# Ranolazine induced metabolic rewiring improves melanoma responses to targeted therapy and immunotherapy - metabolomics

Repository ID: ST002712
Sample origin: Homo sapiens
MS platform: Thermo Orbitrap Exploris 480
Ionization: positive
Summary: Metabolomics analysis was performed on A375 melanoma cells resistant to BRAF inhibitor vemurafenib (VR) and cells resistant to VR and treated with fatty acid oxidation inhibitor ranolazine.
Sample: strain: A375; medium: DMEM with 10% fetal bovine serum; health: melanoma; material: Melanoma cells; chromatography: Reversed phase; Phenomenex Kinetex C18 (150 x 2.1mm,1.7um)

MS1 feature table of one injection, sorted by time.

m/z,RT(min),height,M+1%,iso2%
208.156,2.84,8.3e4,-,-
76.039,2.84,7.7e4,-,-
156.150,2.84,6.4e4,-,-
127.106,2.84,6.1e4,-,-
183.160,2.84,5.8e4,-,-
189.113,2.84,5.5e4,-,-
176.093,2.84,5.0e4,-,-
154.117,2.84,4.8e4,-,-
222.171,2.84,4.4e4,-,-
248.170,2.84,4.1e4,-,-
191.129,2.84,3.9e4,-,-
67.042,2.85,5.8e4,-,-
554.176,2.85,2.2e5,39,23
371.101,2.85,5.1e4,-,-
830.568,2.86,5.5e4,48,-
647.392,2.86,2.1e5,35,-
728.521,2.86,1.4e5,-,-
685.436,2.86,1.3e5,40,-
86.952,2.86,7.2e4,-,-
455.334,2.86,7.1e4,-,-
451.339,2.86,5.5e4,-,-
783.571,2.87,7.2e5,-,-
754.536,2.87,4.9e5,-,-
188.000,2.87,2.3e5,-,-
756.552,2.87,2.2e5,49,-
807.571,2.87,1.2e5,-,-
572.894,2.87,1.0e5,69,-
738.033,2.87,8.6e4,-,-
833.587,2.87,8.1e4,-,-
723.516,2.87,7.5e4,-,-
236.130,2.87,6.8e4,-,-
770.606,2.87,4.9e4,-,-
751.040,2.87,4.9e4,-,-
235.634,2.87,4.2e4,-,-
571.886,2.87,4.0e4,52,-
255.147,2.87,8.4e4,-,-
745.594,2.87,7.8e4,-,-
213.619,2.87,6.6e4,-,-
163.098,2.88,4.3e5,-,-
683.544,2.88,3.9e5,36,8
768.552,2.88,3.3e5,50,-
161.082,2.88,1.9e5,-,-
722.512,2.88,1.7e5,-,-
783.069,2.88,1.5e5,32,-
795.573,2.88,1.4e5,65,-
107.061,2.88,1.4e5,-,-
782.061,2.88,9.6e4,-,-
748.580,2.88,9.0e4,42,-
160.074,2.88,8.9e4,-,-
719.579,2.88,8.5e4,-,-
769.053,2.88,7.1e4,66,-
357.747,2.88,6.6e4,-,-
795.069,2.88,6.5e4,-,-
233.134,2.88,6.2e4,43,-
769.593,2.88,5.7e4,-,-
379.759,2.88,4.3e4,59,-
822.601,2.88,4.0e4,-,-
358.746,2.88,6.2e5,-,-
523.382,2.88,5.2e5,64,-
748.528,2.88,5.0e5,51,-
378.757,2.88,3.3e5,47,-
95.061,2.88,3.2e5,-,-
781.556,2.88,2.9e5,-,-
84.510,2.88,2.9e5,-,-
239.237,2.88,2.5e5,20,-
755.540,2.88,2.4e5,-,-
114.074,2.88,2.2e5,-,-
96.068,2.88,2.0e5,-,-
774.602,2.88,1.9e5,52,17
744.591,2.88,1.8e5,-,-
100.039,2.88,1.5e5,-,-
794.606,2.88,1.5e5,-,-
767.542,2.88,1.5e5,-,-
87.401,2.88,1.3e5,-,-
84.621,2.88,1.3e5,-,-
790.539,2.88,1.2e5,-,-
766.573,2.88,1.2e5,-,-
812.615,2.88,1.1e5,45,-
141.085,2.88,1.0e5,-,-
721.558,2.88,9.2e4,25,-
108.056,2.88,9.0e4,-,-
774.544,2.88,8.6e4,-,-
348.311,2.88,8.6e4,-,-
357.246,2.88,8.5e4,-,-
84.286,2.88,8.2e4,-,-
736.577,2.88,8.0e4,-,-
716.559,2.88,7.9e4,39,-
798.602,2.88,7.4e4,42,-
688.521,2.88,7.3e4,83,-
789.610,2.88,7.1e4,-,-
729.525,2.88,6.7e4,-,-
776.560,2.88,6.6e4,54,-
134.071,2.88,6.5e4,-,-
87.512,2.88,5.7e4,-,-
797.588,2.88,5.4e4,-,-
820.583,2.88,4.8e4,52,-
522.885,2.88,4.7e4,-,-
708.545,2.88,4.5e4,-,-
820.622,2.88,4.5e4,-,-
425.338,2.88,4.4e4,-,-
522.385,2.88,4.1e4,-,-
778.538,2.88,3.9e4,-,-
202.078,2.89,4.1e5,-,-
742.575,2.89,4.0e4,-,-
234.634,2.89,2.3e5,-,-
692.559,2.89,3.9e4,-,-
235.132,2.90,1.3e5,-,-
255.645,2.90,1.2e5,-,-
256.643,2.90,5.0e4,-,-
254.645,2.91,2.8e5,-,-
738.536,2.91,7.8e4,-,-
376.175,2.91,6.5e4,-,-
585.902,2.91,5.8e4,69,-
111.020,2.92,4.5e5,-,-
399.308,2.92,1.1e5,27,-
394.353,2.92,8.8e4,24,-
350.327,2.92,4.6e4,-,-
256.147,2.92,4.2e4,-,-
140.082,2.92,7.2e5,-,-
806.567,2.92,2.3e5,-,-
359.247,2.92,1.0e5,-,-
438.379,2.92,7.3e4,-,-
423.308,2.92,5.9e4,-,-
816.588,2.92,4.5e4,-,-
111.522,2.93,4.0e4,-,-
180.096,2.93,5.1e4,-,-
125.071,2.93,1.1e5,-,-
131.082,2.93,6.6e4,-,-
257.267,2.93,4.4e4,-,-
508.303,2.93,4.3e4,-,-
140.082,2.94,7.8e5,-,-
110.071,2.94,3.7e5,-,-
95.061,2.94,2.2e5,-,-
208.156,2.94,7.1e4,-,-
164.118,2.94,5.9e4,-,-
90.008,2.94,4.1e4,-,-
191.129,2.94,3.9e4,-,-
210.171,2.94,3.9e4,-,-
381.131,2.96,1.0e5,-,-
175.098,2.97,1.2e5,-,-
540.447,2.97,5.0e4,-,-
808.583,2.97,7.1e5,48,-
780.552,2.97,5.2e5,-,-
426.218,2.97,1.8e5,19,-
794.568,2.97,1.8e5,-,-
832.583,2.97,1.4e5,-,-
284.331,2.97,9.3e4,-,-
125.107,2.97,9.0e4,-,-
740.557,2.97,6.9e4,-,-
371.252,2.97,5.1e4,-,-
501.376,2.97,4.9e4,-,-
814.573,2.97,3.9e4,-,-
146.980,2.97,2.5e5,-,-
277.128,2.97,2.1e5,-,-
140.068,2.97,1.6e5,-,-
496.421,2.97,8.9e4,32,-
90.008,2.98,4.4e4,-,-
408.368,2.99,2.0e5,22,-
452.395,2.99,1.4e5,23,-
87.092,2.99,8.0e5,-,-
128.118,2.99,7.2e5,-,-
96.068,2.99,2.1e5,-,-
457.350,2.99,1.5e5,22,-
70.065,2.99,1.5e5,-,-
140.118,2.99,1.2e5,-,-
114.103,2.99,1.2e5,-,-
101.107,2.99,9.2e4,-,-
120.056,2.99,8.9e4,-,-
188.093,2.99,6.1e4,-,-
391.342,2.99,4.9e4,-,-
124.083,2.99,4.2e4,-,-
124.051,2.99,4.2e4,-,-
320.256,2.99,3.9e4,-,-
369.298,3.01,1.4e5,23,-
359.247,3.01,4.9e4,-,-
413.324,3.02,3.2e5,24,-
163.098,3.03,4.2e5,10,-
128.118,3.03,8.1e5,-,-
123.079,3.03,6.1e5,-,-
126.103,3.03,5.9e5,6,3
97.076,3.03,5.1e5,-,-
112.087,3.03,4.1e5,-,-
95.061,3.03,3.1e5,-,-
113.107,3.03,2.4e5,-,-
151.098,3.03,2.2e5,-,-
167.129,3.03,2.0e5,-,-
98.071,3.03,2.0e5,-,-
114.074,3.03,1.8e5,-,-
136.087,3.03,1.6e5,-,-
169.145,3.03,1.6e5,-,-
140.118,3.03,1.5e5,-,-
96.068,3.03,1.5e5,-,-
100.039,3.03,1.3e5,-,-
152.118,3.03,1.2e5,-,-
283.282,3.03,1.1e5,-,-
96.056,3.03,1.1e5,-,-
196.156,3.03,1.1e5,-,-
194.140,3.03,1.0e5,-,-
109.076,3.03,1.0e5,-,-
125.107,3.03,1.0e5,-,-
